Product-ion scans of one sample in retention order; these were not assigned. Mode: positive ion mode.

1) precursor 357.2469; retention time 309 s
88.116|0.027 162.943|0.112 222.018|0.055 236.241|0.063 340.357|1.000 341.092|0.024 348.240|0.113 348.743|0.039 357.247|0.392

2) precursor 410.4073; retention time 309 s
59.063|0.484 86.099|0.045 132.139|0.240 149.023|0.416 150.026|0.573 151.024|0.110 151.037|0.289 168.030|0.063 168.046|0.063 169.041|0.063
352.356|0.061 392.400|0.064 393.278|0.402 393.329|0.064 393.376|0.064 410.410|1.000

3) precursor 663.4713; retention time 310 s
59.063|0.074 184.061|0.011 184.071|0.015 273.121|0.009 301.139|0.014 401.992|0.006 402.004|0.017 495.241|0.018 495.274|0.031 514.447|0.025
551.329|0.080 607.388|0.054 654.942|0.007 663.476|1.000

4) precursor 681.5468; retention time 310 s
59.061|0.008 468.474|0.021 474.467|0.020 492.479|0.008 496.276|0.008 498.479|0.124 509.190|0.008 565.242|0.015 608.390|0.023 621.307|0.094
622.476|0.297 664.462|0.060 681.552|1.000

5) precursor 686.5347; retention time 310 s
149.024|0.273 167.034|0.073 184.073|0.225 205.087|0.077 279.159|0.352 391.285|1.000 408.294|0.021 408.311|0.037 492.473|0.047 514.456|0.154
638.449|0.216 639.419|0.022 639.468|0.038 669.534|0.023 675.544|0.672 676.547|0.160 676.582|0.030

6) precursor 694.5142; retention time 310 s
346.002|0.015 407.249|0.034 415.276|0.040 416.283|0.028 474.458|0.070 492.470|0.045 492.489|0.019 493.483|0.023 579.533|0.680 610.415|0.019
654.402|0.015 654.428|0.025 664.978|0.107 665.486|0.015 677.468|0.020 692.798|0.017 694.515|1.000

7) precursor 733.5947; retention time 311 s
184.074|0.268 675.546|1.000 733.589|0.316

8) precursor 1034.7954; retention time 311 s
175.120|0.039 514.459|0.023 638.430|0.021 638.452|0.142 638.479|0.080 639.465|0.021 644.301|0.064 697.528|1.000 697.570|0.054 698.525|0.244
698.543|0.072 972.510|0.079

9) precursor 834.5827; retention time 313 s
184.072|0.037 236.238|0.067 264.268|0.033 474.471|0.041 492.478|0.299 510.491|0.052 651.528|0.023 654.530|0.021 774.505|0.025 774.534|0.010
775.447|0.009 775.515|0.029 776.571|0.014 816.587|0.411 831.914|0.011 834.590|1.000

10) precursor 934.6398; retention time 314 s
415.177|0.041 471.238|0.051 527.302|0.084 563.230|0.022 581.241|0.047 583.366|0.020 619.286|0.023 637.305|0.077 639.431|0.019 675.351|0.035
693.364|0.121 697.528|0.006 731.417|0.073 749.427|0.191 760.581|0.009 787.474|0.015 805.490|0.067 843.537|0.011 861.552|0.022 874.460|0.005
917.617|0.008 931.651|0.005 934.643|1.000

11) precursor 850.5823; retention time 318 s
184.073|0.143 676.548|0.064 791.515|0.028 832.585|0.693 850.594|1.000

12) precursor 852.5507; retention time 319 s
184.073|0.261 575.502|0.314 678.506|0.190 723.535|0.027 834.595|1.000 835.530|0.062

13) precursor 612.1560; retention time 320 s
207.031|0.132 223.061|0.308 265.020|0.025 267.001|0.076 281.051|0.917 297.083|0.450 299.060|0.049 299.071|0.027 355.072|0.720 371.094|0.050
487.048|0.046 489.064|0.126 577.478|0.100 595.102|0.038 595.125|0.025 595.153|0.158 595.171|0.025 595.340|0.216 595.387|0.038 595.459|0.044
612.161|1.000

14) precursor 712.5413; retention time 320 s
59.062|0.133 184.072|0.332 540.469|0.140 541.478|0.027 653.468|0.053 664.470|0.227 665.476|0.045 701.555|1.000 702.561|0.154

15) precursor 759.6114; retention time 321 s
184.072|0.235 701.558|1.000

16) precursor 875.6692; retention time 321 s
184.073|0.229 701.558|1.000 875.668|0.776

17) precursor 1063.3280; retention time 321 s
184.069|0.133 540.463|0.053 664.457|0.079 664.497|0.079 665.483|0.118 673.333|0.059 673.353|0.030 673.371|0.079 700.537|0.040 701.557|1.000
701.590|0.161 702.550|0.356 702.586|0.159 713.045|0.020 723.488|0.092 723.537|0.894 724.516|0.102 724.544|0.223 724.575|0.149 725.541|0.041
725.560|0.062 920.705|0.023 1063.313|0.796 1063.341|0.190

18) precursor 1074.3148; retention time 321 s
540.478|0.057 541.469|0.060 664.461|0.197 665.470|0.101 723.538|1.000 724.545|0.541 725.544|0.075 1014.550|0.025 1074.317|0.747

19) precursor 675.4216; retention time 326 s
184.073|0.546 657.534|0.024 675.420|1.000

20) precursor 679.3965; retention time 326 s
59.063|0.352 184.073|1.000 185.075|0.343 186.075|0.136 621.349|0.105

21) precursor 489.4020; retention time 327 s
59.062|0.151 211.094|0.013 377.129|0.045 431.340|0.012 431.360|0.024 489.404|1.000

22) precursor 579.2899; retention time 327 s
301.140|1.000 579.294|0.179

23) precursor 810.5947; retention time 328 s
184.073|0.113 625.512|0.048 627.521|0.008 652.467|0.008 653.471|0.008 711.541|0.009 712.546|0.026 712.571|0.006 723.530|0.007 728.515|0.007
751.432|0.012 751.491|0.007 752.512|0.019 792.591|0.282 810.598|1.000

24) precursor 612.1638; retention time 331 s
59.061|0.035 207.032|0.125 221.080|0.022 223.062|0.193 223.074|0.089 267.002|0.049 281.049|0.556 297.077|0.298 297.096|0.075 299.055|0.026
299.072|0.052 355.071|0.720 371.093|0.058 371.112|0.109 400.983|0.023 489.047|0.033 595.139|0.334 595.338|0.110 595.473|0.018 595.502|0.092
612.162|1.000

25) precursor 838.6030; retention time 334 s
184.073|0.112 780.551|1.000 838.609|0.244

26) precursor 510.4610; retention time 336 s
59.063|0.131 119.025|0.007 182.118|0.012 184.071|0.018 223.097|0.013 263.260|0.007 264.259|0.005 367.327|0.006 452.233|0.015 452.399|0.028
452.419|0.012 469.321|0.021 469.353|0.031 469.375|0.008 475.449|0.021 492.427|0.007 492.445|0.009 492.473|0.014 493.399|0.032 493.452|0.013
493.472|0.008 510.461|1.000

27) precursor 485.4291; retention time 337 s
59.062|0.252 59.082|0.007 485.433|1.000

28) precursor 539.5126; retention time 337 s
59.062|0.473 88.113|0.417 225.064|0.072 253.278|0.114 261.119|0.231 264.263|0.078 264.280|0.116 265.271|0.569 521.495|1.000 522.410|0.518

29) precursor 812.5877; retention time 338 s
184.072|0.151 752.520|0.031 754.537|1.000 794.603|0.076 794.633|0.025 812.600|0.504

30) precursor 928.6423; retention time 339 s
102.092|0.015 112.087|0.019 144.103|0.014 145.108|0.209 184.074|0.046 651.545|0.016 752.524|0.015 753.525|0.020 754.540|0.500 808.514|0.020
868.536|0.012 928.641|1.000

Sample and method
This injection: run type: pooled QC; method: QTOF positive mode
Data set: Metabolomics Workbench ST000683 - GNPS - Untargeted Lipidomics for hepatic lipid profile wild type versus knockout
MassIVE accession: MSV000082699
